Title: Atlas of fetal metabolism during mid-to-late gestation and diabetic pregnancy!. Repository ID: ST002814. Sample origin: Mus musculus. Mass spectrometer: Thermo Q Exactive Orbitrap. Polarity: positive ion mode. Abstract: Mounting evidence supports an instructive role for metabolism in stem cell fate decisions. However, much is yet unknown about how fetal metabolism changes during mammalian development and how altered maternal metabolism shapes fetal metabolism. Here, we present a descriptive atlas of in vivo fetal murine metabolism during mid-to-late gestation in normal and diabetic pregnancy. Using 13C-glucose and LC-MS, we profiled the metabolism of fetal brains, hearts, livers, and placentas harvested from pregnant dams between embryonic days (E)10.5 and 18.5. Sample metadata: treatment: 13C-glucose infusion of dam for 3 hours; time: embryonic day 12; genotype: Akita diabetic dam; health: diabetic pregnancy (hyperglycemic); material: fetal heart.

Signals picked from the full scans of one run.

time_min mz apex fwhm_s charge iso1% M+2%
12.60 218.1387 7.0e3 186 - - -
12.60 178.9863 6.3e3 164 - - -
12.60 161.0923 5.5e3 27 - - -
12.66 139.0180 1.8e5 374 - - -
12.66 175.1433 1.3e5 17 - - -
12.66 175.1344 3.7e4 21 - - -
12.66 175.1065 3.3e4 30 - - -
12.66 175.1027 2.5e4 30 - - -
12.66 313.9832 1.6e4 98 - - -
12.66 275.0909 1.4e4 178 - - -
12.66 235.0566 1.2e4 20 - - -
12.66 201.9730 9.5e3 174 - - -
12.66 280.9351 8.5e3 72 - - -
12.66 235.0982 7.8e3 17 - - -
12.66 319.0301 7.4e3 20 - - -
12.66 380.8941 6.7e3 67 - - -
12.66 253.0584 6.6e3 17 - - -
12.66 319.9352 6.4e3 81 - - -
12.66 191.1643 6.4e3 175 - - -
12.66 198.0973 6.1e3 30 - - -
12.66 187.1328 5.8e3 41 - - -
12.66 162.9071 5.6e3 35 - - -
12.66 299.2580 5.5e3 124 - - -
12.66 197.1536 4.8e3 35 - - -
12.72 175.0580 7.0e4 34 - - -
12.72 400.8873 1.3e4 101 - - -
12.72 120.1022 7.4e3 139 - - -
12.72 416.0276 6.2e3 60 - - -
12.72 136.0758 6.0e3 205 - - -
12.72 79.0033 5.7e3 34 - - -
12.72 198.1492 5.2e3 97 - - -
12.78 175.1787 3.8e4 14 - - -
12.78 212.0137 3.0e4 24 - - -
12.78 322.9101 1.4e4 129 - - -
12.78 396.9159 1.3e4 115 - - -
12.78 125.0381 9.2e3 238 - - -
12.78 185.1173 6.3e3 309 - - -
12.78 118.0728 4.9e3 35 - - -
12.78 238.0917 4.7e3 45 - - -
12.78 240.9250 4.6e3 81 - - -
12.83 212.1774 2.2e4 35 - - -
12.83 157.0286 1.9e4 296 - - -
12.83 166.0645 1.5e4 269 - - -
12.83 244.9328 1.4e4 119 - - -
12.83 184.9662 7.7e3 80 - - -
12.83 216.1597 6.5e3 254 - - -
12.83 434.0385 6.2e3 108 - - -
12.83 262.9437 6.1e3 78 - - -
12.83 206.1393 4.6e3 46 - - -
12.83 185.1539 3.9e3 57 - - -
12.89 189.1628 1.3e4 28 - - -
12.89 318.9383 1.1e4 108 - - -
12.89 233.0988 5.2e3 14 - - -
12.89 232.1183 4.4e3 106 - - -
12.95 211.1169 2.1e4 28 - - -
12.95 190.1319 1.6e4 31 - - -
12.95 144.1132 1.3e4 28 - - -
12.95 320.9689 1.2e4 97 - - -
12.95 198.9434 6.6e3 164 - - -
12.95 321.9132 6.1e3 144 - - -
12.95 304.9912 5.4e3 35 - - -
12.95 330.2022 5.1e3 106 - - -
12.95 138.0664 4.2e3 21 - - -
13.00 189.1062 1.0e4 24 - - -
13.00 242.9995 6.9e3 154 - - -
13.00 153.1274 5.1e3 165 - - -
13.00 199.0149 4.1e3 78 - - -
13.00 129.0661 4.1e3 35 - - -
13.06 145.1085 1.2e4 35 - - -
13.06 300.9288 5.6e3 56 - - -
13.06 167.1068 5.2e3 162 - - -
13.06 344.8922 5.1e3 103 - - -
13.06 163.0754 4.4e3 57 - - -
13.12 357.9191 3.9e3 50 - - -
13.18 118.0977 6.2e3 14 - - -
13.24 336.9150 8.7e3 21 - - -
13.24 174.0762 2.9e3 25 - - -
13.30 451.1193 8.0e3 18 - - -
13.30 295.9728 5.8e3 112 - - -
13.30 195.9688 4.1e3 29 - - -
13.30 399.8907 3.4e3 29 - - -
13.36 186.1855 3.8e3 47 - - -
13.42 118.1007 4.3e3 64 - - -
13.42 264.1592 3.8e3 39 - - -
13.48 197.0088 1.2e4 171 - - -
13.48 118.0910 3.1e3 25 - - -
13.54 141.0510 3.2e4 209 - - -
13.54 138.0664 3.6e3 43 - - -
13.54 143.0704 3.5e3 39 - - -
13.60 212.0815 1.5e4 151 - - -
13.66 217.9501 2.8e4 178 - - -
13.66 140.0213 8.4e3 313 - - -
13.66 126.0528 4.7e3 36 - - -
13.66 218.9361 3.8e3 39 - - -
13.66 124.0041 3.6e3 43 - - -
13.66 227.2004 3.3e3 43 - - -
13.66 268.1038 3.2e3 32 - - -
13.66 194.0984 3.2e3 32 - - -
13.72 379.8999 4.3e3 103 - - -
13.78 212.0679 6.2e3 88 - - -
13.78 190.1440 4.0e3 120 - - -
13.78 130.9330 3.5e3 53 - - -
13.83 212.0597 3.4e4 36 - - -
13.83 212.1790 2.2e4 61 - - -
13.83 143.0486 6.3e3 141 - - -
13.83 123.0074 4.1e3 32 - - -
13.83 79.0033 3.8e3 25 - - -
13.83 136.9463 3.6e3 21 - - -
13.83 182.0097 3.2e3 32 - - -
13.90 79.0408 4.1e3 36 - - -
13.90 244.2267 3.3e3 21 - - -
13.96 257.9327 2.6e5 28 - - -
13.96 274.9592 7.6e4 28 - - -
13.96 284.8700 4.6e4 28 - - -
13.96 360.9061 1.4e4 28 - - -
13.96 325.8964 1.1e4 28 - - -
13.96 469.0207 8.3e3 28 - - -
13.96 382.8878 6.4e3 21 - - -
13.96 277.0949 4.6e3 124 - - -
13.96 328.8337 4.3e3 14 - - -
13.96 149.0599 3.6e3 74 - - -
14.01 262.8881 9.0e4 28 - - -
14.01 279.9146 4.6e4 28 - - -
14.01 306.8520 1.4e4 31 - - -
14.01 300.8439 9.7e3 25 - - -
14.01 212.0722 9.2e3 35 - - -
14.01 278.8618 8.4e3 21 - - -
14.01 473.9759 7.1e3 25 - - -
14.01 259.9374 5.9e3 18 - - -
14.01 495.8488 5.2e3 14 - - -
14.01 226.1594 3.7e3 32 - - -
14.13 358.8282 5.4e3 14 - - -
14.13 380.8104 5.0e3 18 - - -
14.13 264.1593 4.1e3 63 - - -
14.13 298.2740 4.0e3 46 - - -
14.13 226.1079 3.5e3 43 - - -
14.19 337.8989 1.6e5 25 - - -
14.19 354.9254 1.0e5 25 - - -
14.19 342.8543 4.8e4 25 - - -
14.19 359.8808 4.2e4 28 - - -
14.19 364.8363 3.6e4 28 - - -
14.19 386.8180 1.3e4 25 - - -
14.19 258.1195 1.1e4 46 - - -
14.19 416.8726 9.4e3 21 - - -
14.19 399.8460 7.2e3 21 - - -
14.19 462.8545 6.3e3 28 - - -
14.19 400.8955 5.9e3 14 - - -
14.19 116.1074 3.5e3 75 - - -
14.25 212.0624 3.7e4 63 - - -
14.25 212.1365 1.1e4 56 - - -
14.25 240.9981 5.1e3 120 - - -
14.25 118.0728 4.6e3 113 - - -
14.25 187.1332 3.4e3 35 - - -
14.30 291.0685 2.7e4 178 - - -
14.30 256.9758 4.9e3 103 - - -
14.30 370.0004 4.5e3 99 - - -
14.30 419.9151 4.2e3 63 - - -
14.30 251.1600 4.1e3 71 - - -
14.37 257.1528 2.9e4 74 - - -
14.37 290.0345 2.3e4 171 - - -
14.37 375.9375 1.6e4 162 - - -
14.37 269.0045 9.4e3 94 - - -
14.37 239.9641 8.7e3 165 - - -
14.37 240.0480 7.3e3 158 - - -
14.37 280.9838 7.1e3 164 - - -
14.37 198.9056 6.3e3 168 - - -
14.37 153.9579 6.1e3 148 - - -
14.37 377.9261 3.8e3 21 - - -
14.37 284.9880 3.8e3 71 - - -
14.37 226.1591 3.4e3 42 - - -
14.42 212.1301 3.4e4 56 - - -
14.42 274.0569 1.1e4 171 - - -
14.42 233.9677 1.0e4 124 - - -
14.42 195.9742 6.2e3 144 - - -
14.42 177.0548 5.6e3 185 - - -
14.42 223.9800 5.3e3 74 - - -
14.42 165.0706 3.7e3 67 - - -
14.48 212.9858 7.9e3 144 - - -
14.48 453.9027 6.3e3 92 - - -
14.48 432.8874 5.8e3 131 - - -
14.48 375.9252 4.7e3 63 - - -
14.48 252.0487 4.5e3 84 - - -
14.48 171.0886 3.8e3 35 - - -
14.55 212.1271 3.5e4 11 - - -
14.55 250.9942 1.7e4 141 - - -
14.55 346.9818 1.5e4 109 - - -
14.55 158.1432 9.7e3 60 - - -
14.55 216.0482 6.4e3 126 - - -
14.55 115.1233 5.8e3 53 - - -
14.55 212.0502 5.1e3 28 - - -
14.60 137.9840 7.3e4 179 - - -
14.60 212.0592 3.2e4 39 - - -
14.60 209.0690 2.8e4 141 - - -
14.60 274.9939 2.0e4 123 - - -
14.60 251.9781 1.5e4 134 - - -
14.60 223.9544 9.3e3 188 - - -
14.60 212.1389 8.1e3 28 - - -
14.60 373.9449 8.1e3 117 - - -
14.60 162.0707 7.5e3 130 - - -
14.60 256.9834 6.0e3 109 - - -
14.60 294.0252 5.4e3 120 - - -
14.60 311.9447 5.4e3 103 - - -
14.60 331.9443 5.1e3 49 - - -
14.60 118.1005 4.5e3 66 - - -
14.60 189.1228 4.2e3 59 - - -
14.60 112.0761 4.2e3 42 - - -
14.60 223.0366 3.8e3 17 - - -
14.66 198.0011 2.9e4 158 - - -
14.66 378.9003 1.2e4 112 - - -
14.66 159.1625 1.2e4 56 - - -
14.66 158.1871 1.0e4 49 - - -
14.66 202.0686 9.3e3 152 - - -
14.66 370.9818 9.2e3 106 - - -
14.66 116.0023 8.9e3 299 - - -
14.66 221.0172 8.5e3 178 - - -
14.66 179.0106 8.0e3 192 - - -
14.66 219.9296 6.6e3 141 - - -
14.66 158.1600 6.4e3 21 - - -
14.66 277.9574 6.4e3 137 - - -
14.66 275.9780 5.6e3 114 - - -
14.66 219.9712 5.2e3 91 - - -
14.66 545.9985 4.5e3 42 - - -
14.66 251.0544 4.3e3 49 - - -
14.66 215.1026 4.1e3 46 - - -
14.72 212.1056 2.9e4 97 - - -
14.72 434.8920 2.7e4 24 - - -
14.72 351.9372 2.2e4 109 - - -
14.72 417.8653 1.4e4 24 - - -
14.72 174.0010 1.4e4 141 - - -
14.72 173.0170 1.1e4 126 - - -
14.72 439.8482 9.5e3 21 - - -
14.72 257.9674 6.4e3 144 - - -
14.72 496.8402 6.0e3 14 - - -
14.72 444.8025 6.0e3 21 - - -
14.72 84.0815 5.3e3 112 - - -
14.72 171.9595 4.6e3 110 - - -
14.72 144.0431 4.2e3 94 - - -
14.72 384.2208 4.0e3 28 - - -
14.72 214.1801 3.6e3 31 - - -
14.77 212.1766 2.0e4 62 - - -
14.77 180.1472 1.4e4 45 - - -
14.77 260.9973 6.9e3 109 - - -
14.77 141.1387 6.9e3 59 - - -
14.77 199.9967 6.7e3 182 - - -
14.77 158.2180 6.2e3 31 - - -
14.77 158.1710 4.5e3 39 - - -
14.77 419.8925 4.3e3 70 - - -
14.77 136.9464 4.0e3 25 - - -
14.83 197.0170 4.5e4 148 - - -
14.83 304.9368 1.6e4 155 - - -
14.83 274.9439 1.4e4 126 - - -
14.83 202.1553 1.2e4 60 - - -
14.83 220.9196 6.3e3 112 - - -
14.83 124.0041 4.2e3 70 - - -
14.83 92.0712 3.8e3 42 - - -
14.89 297.9602 2.5e4 178 - - -
14.89 213.0944 1.9e4 38 - - -
14.89 257.1524 1.8e4 28 - - -
14.89 239.9322 1.8e4 168 - - -
14.89 212.0154 1.3e4 21 - - -
14.89 163.0329 1.1e4 219 - - -
14.89 212.1163 9.9e3 52 - - -
14.89 300.9226 8.8e3 91 - - -
14.89 158.1584 7.0e3 52 - - -
14.89 452.8809 5.7e3 63 - - -
14.89 454.8697 4.9e3 102 - - -
14.89 340.0288 4.7e3 63 - - -
14.89 163.0754 4.2e3 49 - - -
14.95 122.0066 2.8e4 206 - - -
14.95 116.0822 2.3e4 38 - - -
14.95 215.9735 1.4e4 80 - - -
14.95 303.9028 7.2e3 130 - - -
14.95 236.8977 6.2e3 144 - - -
14.95 119.0859 4.5e3 41 - - -
14.95 247.9828 4.2e3 84 - - -
15.01 273.9600 3.5e4 112 - - -
15.01 219.9829 3.0e4 116 - - -
15.01 96.9578 2.6e4 199 - - -
15.01 374.9032 2.0e4 84 - - -
15.01 418.8930 1.5e4 87 - - -
15.01 356.0059 1.4e4 115 - - -
15.01 178.9031 1.3e4 151 - - -
15.01 126.0528 9.5e3 77 - - -
15.01 261.9460 7.5e3 158 - - -
15.01 438.8402 5.4e3 70 - - -
15.01 262.9070 5.1e3 35 - - -
15.01 458.8858 4.3e3 34 - - -
15.01 218.9363 4.2e3 59 - - -
15.01 257.0622 4.0e3 14 - - -
15.07 212.0744 8.7e3 59 - - -
15.12 203.9558 6.6e4 137 - - -
15.12 222.9211 8.4e3 87 - - -
15.12 140.9591 7.2e3 130 - - -
15.12 79.0406 4.8e3 52 - - -
15.12 161.9988 4.1e3 28 - - -
15.18 120.9726 3.7e4 130 1 13 14
15.18 166.9750 1.8e4 94 - - -
15.18 242.9070 6.4e3 158 - - -
15.18 178.9688 5.0e3 62 - - -
15.24 162.9291 9.0e4 91 - - -
15.24 143.0397 9.0e4 168 - - -
15.24 256.0589 5.2e4 84 - - -
15.24 296.9260 2.6e4 66 - - -
15.24 218.8955 2.5e4 77 - - -
15.24 340.9155 1.9e4 73 - - -
15.24 238.8983 1.3e4 87 - - -
15.24 215.0765 1.0e4 98 - - -
15.24 188.9416 9.8e3 52 - - -
15.24 260.9121 8.1e3 45 - - -
15.24 343.8950 6.1e3 80 - - -
15.24 272.0329 6.1e3 73 - - -
15.24 244.9024 5.5e3 42 - - -
15.24 376.0172 5.1e3 31 - - -
15.24 220.8963 4.1e3 21 - - -
15.24 184.9661 3.8e3 21 - - -
15.30 422.8651 1.2e4 69 - - -
15.30 260.8801 9.5e3 49 - - -
15.30 180.9396 8.5e3 84 - - -
15.30 266.9146 8.5e3 59 - - -
15.30 368.8399 5.0e3 28 - - -
15.35 136.9499 3.9e4 84 - - -
15.35 195.9829 2.4e4 94 - - -
15.35 160.9015 8.7e3 59 - - -
15.35 306.9282 7.9e3 42 - - -
15.35 395.9985 7.8e3 66 - - -
15.35 222.9462 6.6e3 80 - - -
15.35 212.1117 6.1e3 28 - - -
15.35 255.0691 5.8e3 45 - - -
15.35 200.8940 5.6e3 28 - - -
15.35 156.9455 4.8e3 28 - - -
15.41 406.8874 1.4e4 45 - - -
15.41 257.1527 1.4e4 21 - - -
15.41 180.9041 1.1e4 80 - - -
15.41 384.9052 6.9e3 59 - - -
15.41 242.8782 5.9e3 28 - - -
15.41 156.9907 5.7e3 14 - - -
15.47 218.9487 2.9e4 45 - - -
15.47 362.8975 1.7e4 45 - - -
15.47 120.0239 9.8e3 132 - - -
15.47 196.9670 9.6e3 101 - - -
15.47 164.9207 7.5e3 59 - - -
15.47 528.8297 6.7e3 38 - - -
15.47 214.9393 6.2e3 42 - - -
15.47 462.8571 5.3e3 38 - - -
15.47 179.1066 3.8e3 20 - - -
15.52 202.9217 1.9e5 52 - - -
15.52 164.9301 7.8e4 66 - - -
15.52 186.9441 6.9e4 56 1 15 -
15.52 296.0513 2.7e4 55 - - -
15.52 228.9511 2.1e4 65 - - -
15.52 340.0411 1.8e4 49 - - -
15.52 184.9614 1.6e4 72 - - -
15.52 213.0943 1.6e4 34 - - -
15.52 328.9099 1.1e4 31 - - -
15.52 280.9112 1.0e4 45 - - -
15.52 262.9380 1.0e4 45 - - -
15.52 324.8597 7.8e3 35 - - -
15.52 188.0272 7.6e3 45 - - -
15.52 450.8509 6.0e3 21 - - -
15.59 268.8932 1.2e5 41 - - -
15.59 308.8857 6.6e4 27 - - -
15.59 226.9365 6.1e4 38 1 11 11
15.59 140.9715 5.8e4 72 - - -
15.59 206.9435 4.8e4 24 - - -
15.59 292.9081 4.7e4 31 - - -
15.59 226.9044 3.9e4 34 - - -
15.59 186.9120 3.8e4 45 - - -
15.59 180.9641 2.9e4 31 - - -
15.59 250.9331 2.8e4 31 - - -
15.59 362.0230 2.2e4 38 - - -
15.59 402.0158 1.7e4 31 - - -
15.59 204.9225 1.3e4 45 - - -
15.59 284.9200 1.3e4 28 - - -
15.59 352.8756 1.1e4 21 - - -
15.59 424.0232 1.1e4 38 - - -
15.59 270.8942 9.9e3 17 - - -
15.59 310.9120 8.4e3 42 - - -
15.59 248.9121 8.3e3 35 - - -
15.59 306.9019 8.0e3 31 - - -
15.59 252.0253 6.7e3 42 - - -
15.59 228.9100 6.6e3 31 - - -
15.59 163.0294 5.6e3 45 - - -
15.64 484.8954 4.9e4 20 - - -
15.64 374.8573 4.3e4 24 - - -
15.64 312.9072 3.2e4 17 - - -
15.64 414.8499 2.9e4 20 - - -
15.64 358.8799 2.7e4 20 - - -
15.64 266.8969 2.4e4 20 - - -
15.64 546.7928 2.1e4 17 - - -
15.64 464.8447 2.1e4 20 - - -
15.64 356.8971 2.0e4 17 - - -
15.64 398.8725 2.0e4 24 - - -
15.64 480.8213 1.8e4 20 - - -
15.64 286.9282 1.5e4 17 - - -
15.64 440.8274 1.4e4 20 - - -
15.64 652.7574 1.1e4 14 - - -
15.64 418.8455 1.1e4 14 - - -
15.64 524.8109 1.1e4 14 - - -
15.64 608.7941 1.0e4 14 - - -
15.64 440.8784 7.9e3 17 - - -
